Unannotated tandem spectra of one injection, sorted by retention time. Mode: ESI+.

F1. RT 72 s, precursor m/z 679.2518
│ mass/charge │ norm. int. │
│ 337.1039 │ 602 │
│ 338.1075 │ 148 │
│ 365.1363 │ 1000 │
│ 366.1392 │ 193 │

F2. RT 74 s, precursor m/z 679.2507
│ mass/charge │ norm. int. │
│ 337.1045 │ 488 │
│ 338.1082 │ 110 │
│ 365.1354 │ 1000 │
│ 366.1388 │ 200 │

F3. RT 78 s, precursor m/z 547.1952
│ mass/charge │ norm. int. │
│ 233.0773 │ 156 │
│ 337.1032 │ 1000 │
│ 338.1067 │ 264 │

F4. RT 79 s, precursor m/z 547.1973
│ mass/charge │ norm. int. │
│ 233.0789 │ 128 │
│ 337.1041 │ 1000 │
│ 338.1057 │ 227 │

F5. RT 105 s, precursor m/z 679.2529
│ mass/charge │ norm. int. │
│ 337.1049 │ 476 │
│ 338.1056 │ 95 │
│ 365.1359 │ 1000 │
│ 366.1380 │ 176 │

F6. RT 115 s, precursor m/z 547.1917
│ mass/charge │ norm. int. │
│ 233.0785 │ 132 │
│ 337.1050 │ 1000 │
│ 338.1078 │ 230 │

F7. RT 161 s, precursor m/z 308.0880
│ mass/charge │ norm. int. │
│ 108.0445 │ 163 │
│ 120.0443 │ 420 │
│ 123.0783 │ 578 │
│ 124.0869 │ 1000 │
│ 136.0385 │ 234 │
│ 148.0502 │ 532 │
│ 184.0056 │ 479 │
│ 204.0437 │ 738 │
│ 213.1143 │ 176 │
│ 241.1077 │ 569 │

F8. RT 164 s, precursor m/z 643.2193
│ mass/charge │ norm. int. │
│ 149.0608 │ 169 │
│ 301.0738 │ 84 │
│ 315.1278 │ 43 │
│ 334.0993 │ 59 │
│ 337.1086 │ 56 │
│ 365.1353 │ 1000 │
│ 366.1412 │ 207 │
│ 367.1435 │ 70 │
│ 602.0223 │ 144 │
│ 603.0314 │ 41 │

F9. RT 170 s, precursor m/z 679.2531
│ mass/charge │ norm. int. │
│ 337.1045 │ 448 │
│ 338.1097 │ 132 │
│ 365.1360 │ 1000 │
│ 366.1392 │ 223 │

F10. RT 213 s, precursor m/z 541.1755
│ mass/charge │ norm. int. │
│ 227.0605 │ 234 │
│ 245.0690 │ 827 │
│ 246.0740 │ 89 │
│ 263.0810 │ 1000 │
│ 264.0827 │ 130 │
│ 281.0899 │ 92 │
│ 337.1084 │ 123 │
│ 371.0807 │ 136 │
│ 389.0885 │ 143 │
│ 541.1755 │ 465 │

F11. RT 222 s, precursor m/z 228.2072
│ mass/charge │ norm. int. │
│ 77.0398 │ 48 │
│ 95.0483 │ 56 │
│ 105.0342 │ 1000 │
│ 106.0363 │ 40 │
│ 149.0601 │ 797 │
│ 150.0637 │ 49 │
│ 160.9883 │ 50 │
│ 179.0011 │ 121 │
│ 197.0118 │ 212 │
│ 215.0219 │ 290 │

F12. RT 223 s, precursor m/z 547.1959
│ mass/charge │ norm. int. │
│ 233.0785 │ 144 │
│ 337.1048 │ 1000 │
│ 338.1090 │ 210 │

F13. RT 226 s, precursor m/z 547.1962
│ mass/charge │ norm. int. │
│ 233.0790 │ 119 │
│ 337.1049 │ 1000 │
│ 338.1089 │ 221 │

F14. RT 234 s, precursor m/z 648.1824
│ mass/charge │ norm. int. │
│ 333.0627 │ 547 │
│ 334.0661 │ 90 │
│ 335.0633 │ 61 │
│ 337.1056 │ 1000 │
│ 338.1085 │ 166 │

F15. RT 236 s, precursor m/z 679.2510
│ mass/charge │ norm. int. │
│ 337.1048 │ 465 │
│ 338.1068 │ 75 │
│ 365.1363 │ 1000 │
│ 366.1410 │ 259 │
│ 677.3672 │ 46 │

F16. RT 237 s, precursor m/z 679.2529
│ mass/charge │ norm. int. │
│ 337.1050 │ 508 │
│ 338.1098 │ 94 │
│ 365.1368 │ 1000 │
│ 366.1392 │ 234 │

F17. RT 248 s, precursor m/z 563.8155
│ mass/charge │ norm. int. │
│ 89.0600 │ 448 │
│ 99.0433 │ 135 │
│ 133.0851 │ 436 │
│ 145.0495 │ 1000 │
│ 149.0616 │ 157 │
│ 166.0917 │ 184 │
│ 177.1111 │ 338 │
│ 221.1351 │ 153 │
│ 251.0762 │ 153 │
│ 337.1080 │ 306 │

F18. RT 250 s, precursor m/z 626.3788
│ mass/charge │ norm. int. │
│ 541.0105 │ 102 │
│ 622.0321 │ 47 │
│ 623.0330 │ 1000 │
│ 624.0351 │ 251 │

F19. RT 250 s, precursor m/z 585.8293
│ mass/charge │ norm. int. │
│ 89.0604 │ 318 │
│ 133.0862 │ 800 │
│ 144.0798 │ 320 │
│ 145.0492 │ 1000 │
│ 146.0551 │ 171 │
│ 177.1130 │ 423 │
│ 268.1057 │ 171 │
│ 337.1058 │ 208 │
│ 538.2928 │ 201 │
│ 558.0200 │ 329 │

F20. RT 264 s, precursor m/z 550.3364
│ mass/charge │ norm. int. │
│ 87.0456 │ 42 │
│ 89.0608 │ 156 │
│ 102.0701 │ 65 │
│ 124.0835 │ 73 │
│ 133.0878 │ 141 │
│ 149.0608 │ 53 │
│ 177.1116 │ 60 │
│ 233.0768 │ 112 │
│ 337.1058 │ 1000 │
│ 338.1093 │ 301 │

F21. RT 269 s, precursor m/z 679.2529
│ mass/charge │ norm. int. │
│ 337.1054 │ 512 │
│ 338.1092 │ 103 │
│ 365.1362 │ 1000 │
│ 366.1392 │ 209 │

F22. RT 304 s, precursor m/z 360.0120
│ mass/charge │ norm. int. │
│ 105.0340 │ 638 │
│ 149.0607 │ 140 │
│ 163.0756 │ 1000 │
│ 164.0783 │ 101 │
│ 215.0225 │ 54 │

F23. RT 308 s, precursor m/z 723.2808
│ mass/charge │ norm. int. │
│ 337.1038 │ 113 │
│ 409.1644 │ 1000 │
│ 410.1653 │ 272 │

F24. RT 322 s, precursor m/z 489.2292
│ mass/charge │ norm. int. │
│ 101.0720 │ 61 │
│ 105.0706 │ 1000 │
│ 106.0746 │ 112 │
│ 119.0499 │ 150 │
│ 121.0648 │ 88 │
│ 153.0287 │ 40 │
│ 197.0151 │ 45 │
│ 249.1130 │ 104 │

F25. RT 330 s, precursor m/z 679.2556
│ mass/charge │ norm. int. │
│ 337.1059 │ 540 │
│ 338.1111 │ 105 │
│ 365.1371 │ 1000 │
│ 366.1429 │ 218 │

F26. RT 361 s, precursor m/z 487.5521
│ mass/charge │ norm. int. │
│ 105.0342 │ 392 │
│ 149.0602 │ 618 │
│ 197.0128 │ 93 │
│ 215.0236 │ 153 │
│ 285.0642 │ 110 │
│ 334.0981 │ 1000 │
│ 335.1011 │ 79 │
│ 371.0818 │ 137 │
│ 389.0927 │ 107 │
│ 475.1082 │ 278 │

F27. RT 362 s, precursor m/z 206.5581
│ mass/charge │ norm. int. │
│ 77.0409 │ 268 │
│ 95.0519 │ 328 │
│ 105.0359 │ 1000 │
│ 150.9863 │ 125 │
│ 160.9937 │ 250 │
│ 179.0016 │ 557 │
│ 184.0077 │ 83 │
│ 197.0117 │ 991 │

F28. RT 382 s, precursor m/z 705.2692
│ mass/charge │ norm. int. │
│ 337.1053 │ 222 │
│ 365.1389 │ 94 │
│ 391.1526 │ 1000 │
│ 392.1555 │ 280 │

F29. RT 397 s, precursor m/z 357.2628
│ mass/charge │ norm. int. │
│ 105.0330 │ 94 │
│ 119.0516 │ 31 │
│ 163.0767 │ 118 │
│ 355.2824 │ 54 │
│ 357.2628 │ 1000 │

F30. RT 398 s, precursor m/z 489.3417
│ mass/charge │ norm. int. │
│ 105.0350 │ 25 │
│ 149.0610 │ 29 │
│ 197.0132 │ 28 │
│ 215.0249 │ 35 │
│ 267.0540 │ 25 │
│ 401.1678 │ 40 │
│ 419.1830 │ 124 │
│ 420.1862 │ 25 │
│ 437.1898 │ 75 │
│ 489.3417 │ 1000 │

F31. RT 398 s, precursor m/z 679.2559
│ mass/charge │ norm. int. │
│ 337.1058 │ 736 │
│ 338.1119 │ 149 │
│ 365.1378 │ 1000 │
│ 366.1411 │ 187 │

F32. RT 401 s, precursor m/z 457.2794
│ mass/charge │ norm. int. │
│ 149.0605 │ 127 │
│ 457.2788 │ 1000 │

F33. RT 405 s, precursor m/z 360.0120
│ mass/charge │ norm. int. │
│ 105.0340 │ 723 │
│ 106.0395 │ 86 │
│ 163.0752 │ 1000 │
│ 164.0782 │ 133 │

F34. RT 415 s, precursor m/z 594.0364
│ mass/charge │ norm. int. │
│ 89.0613 │ 457 │
│ 121.0656 │ 400 │
│ 133.0880 │ 1000 │
│ 144.0772 │ 661 │
│ 177.1113 │ 929 │
│ 247.2074 │ 618 │
│ 291.2326 │ 404 │
│ 451.2316 │ 668 │
│ 495.2563 │ 654 │
│ 551.3239 │ 375 │

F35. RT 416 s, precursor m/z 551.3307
│ mass/charge │ norm. int. │
│ 89.0607 │ 295 │
│ 121.0646 │ 169 │
│ 133.0860 │ 248 │
│ 247.2074 │ 185 │
│ 407.0675 │ 131 │
│ 451.2373 │ 223 │
│ 495.2538 │ 200 │
│ 549.3218 │ 740 │
│ 549.6573 │ 528 │
│ 551.3264 │ 1000 │

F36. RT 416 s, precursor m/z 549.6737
│ mass/charge │ norm. int. │
│ 85.1036 │ 217 │
│ 133.0863 │ 328 │
│ 144.0764 │ 231 │
│ 177.1129 │ 236 │
│ 233.0793 │ 238 │
│ 247.2070 │ 226 │
│ 337.1065 │ 1000 │
│ 338.1127 │ 350 │
│ 407.2076 │ 222 │
│ 451.2367 │ 359 │

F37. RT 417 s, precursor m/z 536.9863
│ mass/charge │ norm. int. │
│ 121.0631 │ 114 │
│ 133.0856 │ 193 │
│ 144.0793 │ 115 │
│ 147.0812 │ 113 │
│ 407.2100 │ 227 │
│ 495.2603 │ 120 │
│ 534.6440 │ 713 │
│ 534.9844 │ 595 │
│ 535.3154 │ 266 │
│ 536.9849 │ 1000 │

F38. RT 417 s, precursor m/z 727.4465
│ mass/charge │ norm. int. │
│ 89.0621 │ 64 │
│ 133.0865 │ 108 │
│ 147.0799 │ 35 │
│ 177.1132 │ 51 │
│ 247.2077 │ 73 │
│ 291.2318 │ 47 │
│ 451.2320 │ 33 │
│ 724.4374 │ 37 │
│ 724.9369 │ 47 │
│ 727.4396 │ 1000 │

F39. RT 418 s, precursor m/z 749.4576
│ mass/charge │ norm. int. │
│ 89.0616 │ 58 │
│ 133.0872 │ 121 │
│ 144.0779 │ 51 │
│ 177.1127 │ 65 │
│ 247.2063 │ 68 │
│ 291.2313 │ 67 │
│ 407.2036 │ 45 │
│ 746.4443 │ 47 │
│ 746.9734 │ 48 │
│ 749.4552 │ 1000 │

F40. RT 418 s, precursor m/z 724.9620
│ mass/charge │ norm. int. │
│ 89.0603 │ 740 │
│ 133.0863 │ 1000 │
│ 144.0779 │ 494 │
│ 166.0901 │ 377 │
│ 177.1149 │ 615 │
│ 188.1032 │ 362 │
│ 247.2078 │ 740 │
│ 291.2324 │ 709 │
│ 407.2076 │ 374 │
│ 451.2382 │ 343 │

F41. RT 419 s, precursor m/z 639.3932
│ mass/charge │ norm. int. │
│ 89.0615 │ 41 │
│ 121.0664 │ 30 │
│ 133.0860 │ 57 │
│ 177.1131 │ 35 │
│ 247.2070 │ 43 │
│ 291.2332 │ 36 │
│ 636.3821 │ 84 │
│ 636.8774 │ 53 │
│ 637.3848 │ 27 │
│ 639.3880 │ 1000 │

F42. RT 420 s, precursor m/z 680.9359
│ mass/charge │ norm. int. │
│ 89.0614 │ 61 │
│ 133.0860 │ 54 │
│ 177.1142 │ 66 │
│ 247.2068 │ 66 │
│ 337.1058 │ 482 │
│ 338.1088 │ 90 │
│ 365.1376 │ 1000 │
│ 366.1411 │ 220 │
│ 451.2344 │ 42 │

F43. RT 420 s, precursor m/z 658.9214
│ mass/charge │ norm. int. │
│ 89.0611 │ 531 │
│ 121.0658 │ 502 │
│ 133.0857 │ 781 │
│ 147.0810 │ 323 │
│ 166.0911 │ 376 │
│ 177.1135 │ 792 │
│ 221.1385 │ 317 │
│ 247.2053 │ 1000 │
│ 291.2333 │ 492 │
│ 451.2357 │ 473 │

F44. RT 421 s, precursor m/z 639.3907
│ mass/charge │ norm. int. │
│ 89.0612 │ 35 │
│ 133.0863 │ 54 │
│ 144.0795 │ 28 │
│ 177.1128 │ 37 │
│ 247.2066 │ 26 │
│ 291.2334 │ 27 │
│ 636.3776 │ 74 │
│ 636.8757 │ 53 │
│ 637.3748 │ 40 │
│ 639.3884 │ 1000 │

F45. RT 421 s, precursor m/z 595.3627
│ mass/charge │ norm. int. │
│ 89.0611 │ 45 │
│ 121.0669 │ 46 │
│ 133.0868 │ 39 │
│ 177.1138 │ 31 │
│ 247.2065 │ 60 │
│ 407.2050 │ 37 │
│ 592.3546 │ 107 │
│ 592.8546 │ 61 │
│ 593.3608 │ 48 │
│ 595.3618 │ 1000 │

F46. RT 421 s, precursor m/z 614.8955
│ mass/charge │ norm. int. │
│ 89.0611 │ 673 │
│ 133.0870 │ 1000 │
│ 144.0790 │ 379 │
│ 177.1143 │ 383 │
│ 247.2049 │ 464 │
│ 337.1046 │ 590 │
│ 338.1057 │ 233 │
│ 391.0968 │ 211 │
│ 451.2346 │ 233 │
│ 551.3359 │ 211 │

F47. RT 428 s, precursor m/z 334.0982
│ mass/charge │ norm. int. │
│ 105.0347 │ 411 │
│ 149.0605 │ 1000 │
│ 150.0629 │ 119 │
│ 179.0000 │ 47 │
│ 197.0131 │ 75 │
│ 215.0220 │ 68 │

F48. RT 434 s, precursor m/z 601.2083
│ mass/charge │ norm. int. │
│ 89.0589 │ 83 │
│ 133.0875 │ 304 │
│ 177.1150 │ 67 │
│ 233.0801 │ 160 │
│ 261.1148 │ 63 │
│ 381.0951 │ 241 │
│ 407.0548 │ 127 │
│ 415.2553 │ 99 │
│ 479.1654 │ 99 │
│ 601.2085 │ 1000 │

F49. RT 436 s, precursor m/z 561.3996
│ mass/charge │ norm. int. │
│ 337.1078 │ 27 │
│ 365.1472 │ 22 │
│ 561.4012 │ 1000 │

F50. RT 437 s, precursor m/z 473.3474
│ mass/charge │ norm. int. │
│ 450.2729 │ 29 │
│ 473.3487 │ 1000 │

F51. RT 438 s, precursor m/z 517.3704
│ mass/charge │ norm. int. │
│ 89.0622 │ 61 │
│ 337.1031 │ 41 │
│ 517.3756 │ 1000 │

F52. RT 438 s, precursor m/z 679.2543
│ mass/charge │ norm. int. │
│ 337.1065 │ 483 │
│ 338.1093 │ 90 │
│ 365.1375 │ 1000 │
│ 366.1413 │ 201 │

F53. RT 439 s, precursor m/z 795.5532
│ mass/charge │ norm. int. │
│ 252.2688 │ 53 │
│ 264.2691 │ 331 │
│ 282.2841 │ 46 │
│ 518.4948 │ 150 │
│ 519.4994 │ 68 │
│ 520.5107 │ 31 │
│ 536.5036 │ 78 │
│ 698.5577 │ 85 │
│ 699.5622 │ 40 │
│ 795.5492 │ 1000 │

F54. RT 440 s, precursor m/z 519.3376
│ mass/charge │ norm. int. │
│ 337.1094 │ 63 │
│ 516.3257 │ 79 │
│ 516.8159 │ 51 │
│ 517.3723 │ 1000 │
│ 519.3371 │ 467 │

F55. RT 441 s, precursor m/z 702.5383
│ mass/charge │ norm. int. │
│ 89.0621 │ 349 │
│ 133.0869 │ 703 │
│ 177.1132 │ 415 │
│ 184.0743 │ 858 │
│ 221.1406 │ 223 │
│ 337.1097 │ 223 │
│ 365.1365 │ 428 │
│ 407.0578 │ 1000 │
│ 685.5203 │ 211 │
│ 702.5477 │ 449 │

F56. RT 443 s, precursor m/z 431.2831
│ mass/charge │ norm. int. │
│ 149.0588 │ 96 │
│ 197.0108 │ 44 │
│ 215.0228 │ 78 │
│ 267.0550 │ 43 │
│ 409.0577 │ 43 │
│ 428.2757 │ 101 │
│ 428.7725 │ 50 │
│ 429.3199 │ 1000 │
│ 431.2882 │ 187 │

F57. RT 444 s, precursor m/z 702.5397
│ mass/charge │ norm. int. │
│ 89.0613 │ 463 │
│ 133.0865 │ 1000 │
│ 177.1103 │ 405 │
│ 184.0739 │ 678 │
│ 221.1362 │ 169 │
│ 365.1371 │ 454 │
│ 407.0593 │ 625 │
│ 409.0525 │ 225 │
│ 685.5205 │ 152 │
│ 702.5425 │ 335 │

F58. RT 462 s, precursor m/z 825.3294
│ mass/charge │ norm. int. │
│ 337.1049 │ 122 │
│ 338.1106 │ 40 │
│ 511.2119 │ 1000 │
│ 512.2154 │ 385 │
│ 513.2195 │ 61 │

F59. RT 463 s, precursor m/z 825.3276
│ mass/charge │ norm. int. │
│ 337.1076 │ 173 │
│ 511.2118 │ 1000 │
│ 512.2143 │ 326 │
│ 513.2228 │ 63 │

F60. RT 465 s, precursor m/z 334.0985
│ mass/charge │ norm. int. │
│ 105.0342 │ 303 │
│ 149.0598 │ 1000 │
│ 150.0645 │ 68 │
│ 179.0012 │ 48 │
│ 215.0226 │ 67 │

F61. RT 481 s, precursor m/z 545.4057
│ mass/charge │ norm. int. │
│ 337.1059 │ 124 │
│ 545.4048 │ 1000 │

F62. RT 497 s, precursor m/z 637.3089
│ mass/charge │ norm. int. │
│ 147.1179 │ 82 │
│ 337.0262 │ 204 │
│ 393.0868 │ 278 │
│ 394.0903 │ 58 │
│ 525.1831 │ 281 │
│ 526.1857 │ 73 │
│ 581.2455 │ 1000 │
│ 582.2501 │ 296 │
│ 583.2472 │ 60 │
│ 637.3110 │ 418 │

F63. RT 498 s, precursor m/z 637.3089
│ mass/charge │ norm. int. │
│ 147.1170 │ 79 │
│ 337.0244 │ 285 │
│ 393.0877 │ 403 │
│ 469.1218 │ 87 │
│ 525.1834 │ 307 │
│ 526.1848 │ 84 │
│ 581.2452 │ 1000 │
│ 582.2498 │ 327 │
│ 583.2494 │ 56 │
│ 637.3091 │ 400 │

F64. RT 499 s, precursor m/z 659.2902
│ mass/charge │ norm. int. │
│ 337.1087 │ 95 │
│ 639.3211 │ 47 │
│ 659.2908 │ 1000 │

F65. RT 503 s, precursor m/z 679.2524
│ mass/charge │ norm. int. │
│ 337.1059 │ 479 │
│ 338.1087 │ 101 │
│ 365.1374 │ 1000 │
│ 366.1401 │ 228 │

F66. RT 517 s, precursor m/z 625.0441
│ mass/charge │ norm. int. │
│ 540.0076 │ 103 │
│ 622.0317 │ 1000 │
│ 623.0341 │ 175 │

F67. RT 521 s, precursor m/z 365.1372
│ mass/charge │ norm. int. │
│ 243.0979 │ 101 │
│ 365.1360 │ 1000 │

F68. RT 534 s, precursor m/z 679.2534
│ mass/charge │ norm. int. │
│ 337.1057 │ 465 │
│ 338.1073 │ 87 │
│ 365.1378 │ 1000 │
│ 366.1405 │ 224 │

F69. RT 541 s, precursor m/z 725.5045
│ mass/charge │ norm. int. │
│ 184.0722 │ 315 │
│ 337.1074 │ 116 │
│ 447.2898 │ 116 │
│ 467.3119 │ 155 │
│ 542.4971 │ 303 │
│ 543.4970 │ 135 │
│ 666.4842 │ 327 │
│ 667.4954 │ 119 │
│ 722.5557 │ 129 │
│ 725.5017 │ 1000 │

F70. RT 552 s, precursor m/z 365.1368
│ mass/charge │ norm. int. │
│ 365.1367 │ 1000 │

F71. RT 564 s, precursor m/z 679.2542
│ mass/charge │ norm. int. │
│ 337.1055 │ 534 │
│ 338.1066 │ 117 │
│ 365.1365 │ 1000 │
│ 366.1414 │ 239 │

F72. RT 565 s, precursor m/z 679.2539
│ mass/charge │ norm. int. │
│ 337.1059 │ 483 │
│ 338.1108 │ 77 │
│ 365.1358 │ 1000 │
│ 366.1404 │ 218 │

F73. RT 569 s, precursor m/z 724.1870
│ mass/charge │ norm. int. │
│ 117.0927 │ 995 │
│ 184.0751 │ 1000 │
│ 337.1082 │ 995 │
│ 351.2230 │ 626 │
│ 389.2592 │ 687 │
│ 409.2632 │ 640 │
│ 447.2986 │ 687 │
│ 467.3116 │ 668 │
│ 612.4171 │ 804 │
│ 679.4627 │ 584 │

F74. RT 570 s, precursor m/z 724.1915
│ mass/charge │ norm. int. │
│ 115.0739 │ 771 │
│ 175.1335 │ 678 │
│ 184.0724 │ 858 │
│ 244.1640 │ 923 │
│ 389.2516 │ 678 │
│ 438.2926 │ 820 │
│ 467.3101 │ 1000 │
│ 505.3311 │ 885 │
│ 554.3722 │ 699 │
│ 563.3713 │ 683 │

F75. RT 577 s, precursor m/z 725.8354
│ mass/charge │ norm. int. │
│ 87.0441 │ 60 │
│ 108.0858 │ 73 │
│ 117.0914 │ 160 │
│ 175.1309 │ 77 │
│ 186.1248 │ 67 │
│ 380.2461 │ 68 │
│ 447.2883 │ 65 │
│ 467.3112 │ 78 │
│ 505.3385 │ 85 │
│ 725.8351 │ 1000 │

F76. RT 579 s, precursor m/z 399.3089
│ mass/charge │ norm. int. │
│ 115.9617 │ 133 │
│ 116.9707 │ 53 │
│ 133.9758 │ 110 │
│ 396.4566 │ 93 │
│ 399.3091 │ 1000 │

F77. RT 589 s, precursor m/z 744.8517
│ mass/charge │ norm. int. │
│ 117.0903 │ 100 │
│ 157.1205 │ 86 │
│ 409.2630 │ 70 │
│ 438.2845 │ 95 │
│ 438.7936 │ 65 │
│ 447.2922 │ 74 │
│ 467.3115 │ 81 │
│ 467.8103 │ 79 │
│ 496.3314 │ 79 │
│ 744.8488 │ 1000 │

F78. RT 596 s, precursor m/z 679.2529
│ mass/charge │ norm. int. │
│ 337.1060 │ 507 │
│ 338.1101 │ 93 │
│ 365.1363 │ 1000 │
│ 366.1395 │ 227 │
│ 367.1442 │ 44 │

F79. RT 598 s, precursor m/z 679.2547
│ mass/charge │ norm. int. │
│ 337.1061 │ 535 │
│ 338.1104 │ 82 │
│ 365.1360 │ 1000 │
│ 366.1386 │ 225 │

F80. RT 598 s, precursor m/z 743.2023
│ mass/charge │ norm. int. │
│ 117.0919 │ 946 │
│ 175.1311 │ 650 │
│ 389.2490 │ 640 │
│ 467.3105 │ 1000 │
│ 467.8072 │ 707 │
│ 496.3362 │ 546 │
│ 505.3369 │ 650 │
│ 583.3878 │ 464 │
│ 621.4221 │ 600 │
│ 679.4622 │ 489 │

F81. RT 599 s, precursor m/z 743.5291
│ mass/charge │ norm. int. │
│ 117.0920 │ 1000 │
│ 186.1243 │ 537 │
│ 389.2540 │ 573 │
│ 409.2682 │ 937 │
│ 438.2893 │ 1000 │
│ 447.2928 │ 1000 │
│ 467.3144 │ 729 │
│ 496.3443 │ 533 │
│ 505.3388 │ 573 │
│ 679.4660 │ 566 │

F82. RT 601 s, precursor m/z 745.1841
│ mass/charge │ norm. int. │
│ 117.0922 │ 61 │
│ 186.1258 │ 68 │
│ 409.2679 │ 62 │
│ 438.2812 │ 48 │
│ 447.2957 │ 54 │
│ 467.8114 │ 55 │
│ 505.3365 │ 62 │
│ 525.3535 │ 50 │
│ 621.4185 │ 51 │
│ 745.1832 │ 1000 │

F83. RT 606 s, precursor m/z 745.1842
│ mass/charge │ norm. int. │
│ 117.0929 │ 50 │
│ 157.1031 │ 46 │
│ 175.1341 │ 64 │
│ 467.3105 │ 70 │
│ 467.8152 │ 72 │
│ 496.3305 │ 76 │
│ 505.3375 │ 69 │
│ 525.3517 │ 57 │
│ 737.5105 │ 55 │
│ 745.1849 │ 1000 │

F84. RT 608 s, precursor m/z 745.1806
│ mass/charge │ norm. int. │
│ 186.1228 │ 65 │
│ 380.2513 │ 61 │
│ 409.2638 │ 84 │
│ 438.2890 │ 52 │
│ 447.2932 │ 53 │
│ 467.3114 │ 88 │
│ 554.3704 │ 55 │
│ 679.4638 │ 56 │
│ 737.4989 │ 52 │
│ 745.1835 │ 1000 │

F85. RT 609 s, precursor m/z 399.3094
│ mass/charge │ norm. int. │
│ 115.9625 │ 118 │
│ 116.9741 │ 51 │
│ 159.9690 │ 47 │
│ 373.9592 │ 55 │
│ 396.4541 │ 52 │
│ 399.3092 │ 1000 │

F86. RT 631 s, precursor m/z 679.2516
│ mass/charge │ norm. int. │
│ 337.1067 │ 526 │
│ 338.1077 │ 116 │
│ 365.1357 │ 1000 │
│ 366.1418 │ 219 │
│ 367.1428 │ 45 │

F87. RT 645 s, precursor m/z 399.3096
│ mass/charge │ norm. int. │
│ 115.9647 │ 141 │
│ 116.9739 │ 49 │
│ 117.9594 │ 37 │
│ 130.1598 │ 40 │
│ 133.9752 │ 56 │
│ 245.9328 │ 38 │
│ 396.4253 │ 57 │
│ 399.3085 │ 1000 │

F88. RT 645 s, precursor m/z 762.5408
│ mass/charge │ norm. int. │
│ 115.0774 │ 554 │
│ 117.0903 │ 644 │
│ 175.1321 │ 1000 │
│ 261.1365 │ 583 │
│ 389.2482 │ 747 │
│ 409.2646 │ 575 │
│ 438.2902 │ 781 │
│ 447.3008 │ 626 │
│ 496.3310 │ 695 │
│ 505.3357 │ 644 │

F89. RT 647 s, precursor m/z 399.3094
│ mass/charge │ norm. int. │
│ 115.9635 │ 155 │
│ 133.9749 │ 107 │
│ 163.0759 │ 39 │
│ 396.4176 │ 57 │
│ 399.3091 │ 1000 │

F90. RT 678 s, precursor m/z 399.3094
│ mass/charge │ norm. int. │
│ 115.9639 │ 164 │
│ 116.9734 │ 98 │
│ 117.9573 │ 65 │
│ 133.9744 │ 64 │
│ 149.9850 │ 87 │
│ 247.9325 │ 48 │
│ 352.6765 │ 69 │
│ 353.6777 │ 48 │
│ 353.9608 │ 54 │
│ 399.3097 │ 1000 │

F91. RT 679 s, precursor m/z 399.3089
│ mass/charge │ norm. int. │
│ 115.9644 │ 149 │
│ 116.9714 │ 85 │
│ 133.9741 │ 83 │
│ 147.1154 │ 57 │
│ 149.9840 │ 51 │
│ 247.9297 │ 59 │
│ 264.1028 │ 58 │
│ 352.6729 │ 62 │
│ 353.6713 │ 39 │
│ 399.3079 │ 1000 │

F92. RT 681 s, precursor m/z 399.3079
│ mass/charge │ norm. int. │
│ 115.9645 │ 213 │
│ 116.9724 │ 106 │
│ 117.9594 │ 53 │
│ 133.9748 │ 46 │
│ 264.1036 │ 58 │
│ 333.9493 │ 44 │
│ 352.6775 │ 117 │
│ 397.2941 │ 69 │
│ 399.3075 │ 1000 │

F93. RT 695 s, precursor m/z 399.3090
│ mass/charge │ norm. int. │
│ 115.9654 │ 169 │
│ 117.9584 │ 38 │
│ 133.9757 │ 99 │
│ 399.3084 │ 1000 │

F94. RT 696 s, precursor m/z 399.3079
│ mass/charge │ norm. int. │
│ 115.9644 │ 121 │
│ 116.9718 │ 57 │
│ 133.9744 │ 53 │
│ 149.0600 │ 39 │
│ 399.3090 │ 1000 │

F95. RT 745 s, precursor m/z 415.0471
│ mass/charge │ norm. int. │
│ 105.0342 │ 305 │
│ 149.0594 │ 1000 │
│ 150.0633 │ 93 │
│ 150.9828 │ 147 │
│ 177.0006 │ 94 │
│ 195.0092 │ 87 │
│ 212.9847 │ 116 │
│ 238.9999 │ 208 │
│ 265.0148 │ 59 │
│ 283.0262 │ 256 │

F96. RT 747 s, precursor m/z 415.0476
│ mass/charge │ norm. int. │
│ 105.0341 │ 415 │
│ 149.0596 │ 1000 │
│ 150.9842 │ 82 │
│ 168.9957 │ 62 │
│ 177.0004 │ 61 │
│ 195.0076 │ 81 │
│ 212.9848 │ 157 │
│ 239.0005 │ 250 │
│ 265.0135 │ 71 │
│ 283.0268 │ 305 │

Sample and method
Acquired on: maXis
Method: C18 RP-UPLC maXis Impact positive mode
Run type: blank
Repository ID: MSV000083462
